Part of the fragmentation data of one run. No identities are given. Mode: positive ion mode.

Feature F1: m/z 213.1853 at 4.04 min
195.174,63;193.091,58;180.126,66;179.065,46;177.164,39;177.029,100;176.148,36;175.145,99;173.958,38;170.189,49;169.132,57;168.057,62;152.927,53;143.994,34;133.101,45;125.987,68

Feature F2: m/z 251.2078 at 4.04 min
249.146,67;249.117,57;233.147,63;232.100,25;230.103,100;229.995,48;213.076,48;179.086,46;132.950,21;115.050,45;113.061,64

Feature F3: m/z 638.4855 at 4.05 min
636.705,89;636.427,37;636.363,100;623.359,69;622.063,43;612.714,38;594.345,39;536.202,36;523.263,39;451.166,41;398.259,42;364.205,38;353.191,41;318.202,52;310.161,38;309.202,46;305.108,36;287.177,48;284.149,41;266.186,50;243.143,37;221.137,63;199.123,39;175.088,36;151.038,39;133.085,48;126.089,42;110.069,42

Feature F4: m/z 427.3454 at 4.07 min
425.295,28;425.252,100;425.211,64;411.119,39;408.111,29;407.669,19;404.070,26;402.120,47;396.122,40;392.247,37;392.200,22;380.161,36;372.215,37;372.127,31;367.219,37;366.719,19;365.855,26;352.242,44;341.223,31;277.156,32;268.196,37;265.129,21;261.105,28;212.000,37;207.069,26;173.056,38;151.070,45;119.045,25

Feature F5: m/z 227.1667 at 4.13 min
225.142,89;225.105,58;225.077,94;211.129,81;209.148,75;207.135,100;200.119,81;187.921,72;186.961,79;185.076,87;174.047,89;167.109,66;155.105,60;154.058,58;145.923,77;144.080,17;128.947,53;119.047,62;113.956,64;104.023,83;101.947,62;99.003,72

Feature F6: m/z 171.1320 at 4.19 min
153.960,34;153.094,34;142.941,39;141.051,32;135.074,45;127.090,27;125.101,42;115.033,42;113.055,23;111.044,41;107.126,11;107.084,50;106.070,32;102.007,47;101.021,100;99.055,41

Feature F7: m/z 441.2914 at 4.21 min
439.214,57;429.371,59;427.715,100;425.303,59;425.237,52;424.167,53;423.262,40;405.226,53;404.214,45;401.163,55;385.229,55;383.130,59;381.303,63;371.206,51;339.117,69;339.044,43;337.035,56;322.079,59;312.014,39;237.150,85;227.122,48;227.053,43;185.133,64;180.107,53;177.084,40;148.012,37;146.108,36;108.084,43

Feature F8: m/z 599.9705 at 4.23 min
598.194,75;583.808,58;554.073,49;484.207,60;445.773,59;442.268,52;408.232,49;374.221,62;363.226,53;337.869,62;331.198,51;316.844,55;310.190,56;307.089,50;279.838,76;265.166,78;261.120,52;234.147,56;225.074,51;221.135,100;212.133,68;210.118,54;199.124,67;177.114,82;168.106,50;155.099,52;146.062,55;124.081,56

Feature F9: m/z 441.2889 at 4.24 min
441.289,45;439.284,53;432.067,40;429.903,55;429.095,78;426.182,49;425.250,69;424.979,69;421.279,100;421.210,40;413.159,51;409.165,36;409.109,76;405.218,43;397.394,40;394.109,50;380.219,56;379.211,40;377.187,60;323.240,51;290.072,65;287.111,51;249.108,46;210.115,66;198.115,46;133.081,45;125.095,70;97.063,54

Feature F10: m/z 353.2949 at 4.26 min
351.206,100;333.207,56;315.168,59;312.091,59;301.214,34;300.238,51;295.109,47;261.124,53;250.971,41;247.056,48;239.130,42;235.141,65;226.945,65;210.098,35;167.109,58;135.080,23;134.109,52;133.021,87;132.082,70

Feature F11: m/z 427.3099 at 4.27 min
425.360,37;425.297,50;425.244,100;425.207,36;418.950,46;418.161,28;410.192,30;395.303,36;389.265,32;389.183,41;386.100,47;384.194,33;381.193,31;369.162,33;368.104,35;328.672,28;323.029,35;300.203,41;281.178,35;268.261,33;264.074,44;262.067,41;231.100,30;192.909,32;180.073,33;173.132,34;157.099,31;133.094,42

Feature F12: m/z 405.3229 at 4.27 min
390.239,8;389.218,7;388.239,42;387.239,100;386.718,10;385.252,7;375.200,8;375.146,7;369.229,16;369.097,9;360.233,9;333.055,8;323.237,6;309.716,9;305.118,8;288.194,10;245.140,19;244.931,8;241.026,6;227.131,7;218.142,7;217.143,9;207.135,9;207.012,7;177.113,7;133.106,11;126.099,8;107.092,11

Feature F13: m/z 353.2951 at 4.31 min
351.215,100;351.167,36;350.012,19;339.164,22;335.157,29;324.193,71;319.129,50;315.047,24;314.179,50;309.104,13;293.212,41;291.045,37;247.128,37;232.970,29;195.110,41;155.182,35

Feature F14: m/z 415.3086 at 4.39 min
413.258,46;413.212,84;413.167,35;401.271,36;401.215,42;400.227,47;400.199,40;398.232,34;379.114,35;371.218,28;368.226,49;354.939,26;340.184,100;303.085,22;294.208,45;285.173,32;273.277,40;273.031,27;253.132,30;233.779,52;227.127,31;225.108,39;202.029,33;191.068,29;181.054,45;167.068,22;136.074,41;125.097,92

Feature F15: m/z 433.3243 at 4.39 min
431.377,19;431.268,16;417.263,19;417.240,24;416.182,13;415.230,96;405.263,16;400.231,16;399.253,16;398.238,20;397.225,38;376.149,14;375.917,13;368.092,15;329.087,18;327.144,16;287.158,14;254.083,14;247.140,15;246.132,17;245.137,100;228.132,16;227.127,100;190.150,16;182.081,16;171.094,16;125.094,15;106.040,20

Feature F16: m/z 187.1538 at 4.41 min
185.133,81;179.147,56;174.173,23;174.078,100;169.984,83;169.155,88;169.116,75;166.985,83;165.068,69;164.116,52;163.945,96;156.974,87;147.064,81;145.930,73;143.991,67;125.983,85;115.039,94;113.926,67

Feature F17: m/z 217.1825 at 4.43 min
215.087,33;199.134,41;185.986,49;185.108,20;182.011,32;178.097,41;177.086,100;174.097,10;171.096,48;153.092,31;153.028,45;125.092,51;98.103,52;79.974,62

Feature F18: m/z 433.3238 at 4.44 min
416.238,28;415.232,100;398.222,15;397.267,4;397.221,18;393.205,4;363.211,5;350.999,5;325.085,5;279.812,5;261.130,5;246.142,8;245.136,26;244.112,5;236.093,5;233.146,6;228.134,7;227.127,62;223.133,5;209.055,4;189.120,8;171.097,5;153.087,5;143.124,4;125.093,7;117.067,4;107.082,5;97.100,5

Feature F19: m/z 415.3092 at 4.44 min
413.272,97;413.191,41;399.232,41;398.187,42;397.226,100;387.152,42;378.277,37;377.280,38;376.160,40;374.060,62;364.212,35;359.244,66;355.111,57;324.960,46;323.043,56;283.100,51;273.145,51;269.116,40;264.090,53;263.092,48;246.140,55;231.990,67;230.136,51;227.128,36;187.068,46;172.107,50;171.104,50;125.057,41

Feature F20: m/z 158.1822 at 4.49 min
142.955,37;141.089,39;139.106,46;116.968,31;111.087,46;106.987,100;102.090,66;97.988,36;97.963,42

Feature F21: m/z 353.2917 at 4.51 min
351.214,100;339.255,19;337.200,28;335.751,24;334.159,9;334.112,13;334.036,27;319.193,25;299.166,13;297.098,11;296.187,17;292.970,16;277.172,24;273.040,24;267.067,20;253.084,21;241.994,19;229.081,19;212.234,28;195.132,15;171.008,14;162.063,18;138.846,16;134.997,18;125.092,21;107.081,23

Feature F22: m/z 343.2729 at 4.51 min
341.264,62;327.209,100;324.157,40;301.314,21;301.211,79;260.969,66;217.197,89;107.964,94;91.051,96

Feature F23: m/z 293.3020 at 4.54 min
291.224,33;291.164,26;291.134,33;286.229,40;285.798,32;285.774,23;285.270,35;284.152,21;275.221,29;273.218,64;269.982,27;262.105,40;246.097,42;236.130,31;230.994,32;230.004,53;215.006,27;193.122,40;183.100,45;160.130,100;149.023,32;143.005,9;142.121,36;140.103,32;129.986,14;122.100,42;107.050,35

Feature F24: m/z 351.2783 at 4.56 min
349.253,64;349.195,100;349.147,42;341.154,44;335.182,48;329.206,32;328.979,36;317.216,64;314.236,46;291.219,48;291.192,52;288.124,56;280.128,66;276.064,58;271.973,42;271.160,24;267.164,47;183.097,42;165.859,40;163.973,52

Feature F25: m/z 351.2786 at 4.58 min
349.198,100;343.167,40;332.224,16;332.151,48;331.198,45;315.182,34;313.186,41;289.128,30;235.126,50;233.980,69;223.062,43;189.090,51;189.060,41;119.078,32

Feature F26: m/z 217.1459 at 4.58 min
217.147,73;215.120,84;215.096,52;177.079,29;138.998,100

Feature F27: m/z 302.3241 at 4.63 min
285.304,9;285.260,8;284.261,14;268.256,10;267.249,48;266.248,100;265.239,8;264.234,13;254.245,7;248.230,9;241.864,10;236.238,42;221.224,7;207.135,8;205.195,7;201.205,8;200.201,9;186.079,8;185.133,7;183.175,9;156.128,8;137.056,9;136.074,10;134.093,9;121.106,11;113.021,9;109.102,8;97.090,7

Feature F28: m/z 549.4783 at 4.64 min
547.769,38;547.357,100;546.731,42;518.018,37;517.013,41;451.259,42;446.458,54;420.226,35;404.186,43;402.983,49;397.244,34;374.749,38;342.209,48;340.206,44;316.901,38;298.169,37;294.730,35;271.147,39;255.152,44;225.109,34;221.138,38;211.114,41;191.104,86;177.108,37;169.106,37;162.070,42;133.084,38;102.066,46

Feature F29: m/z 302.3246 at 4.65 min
287.189,8;287.120,11;284.739,12;284.258,17;267.249,11;266.247,100;265.239,12;264.239,8;261.133,10;254.247,10;250.184,11;249.228,8;238.970,14;238.223,9;237.246,14;236.240,11;234.216,9;234.108,11;201.179,10;200.201,10;197.091,12;189.126,10;183.175,9;183.084,17;171.081,13;147.091,12;126.109,10;114.051,10

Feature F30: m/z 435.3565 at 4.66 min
433.255,100;433.221,59;432.229,24;420.275,28;417.274,31;415.232,35;405.210,8;400.239,25;399.276,9;379.203,15;375.192,29;374.907,20;357.346,29;351.182,20;350.884,14;339.033,28;333.945,18;330.073,48;321.173,29;319.175,31;317.220,21;313.207,25;270.191,8;260.953,26;149.132,33;127.070,31;109.100,22;107.048,21

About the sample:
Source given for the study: Homo sapiens
Instrument: maXis
Dataset: 3D molecular analysis of skin surface -man -Woman. MS/MS Data
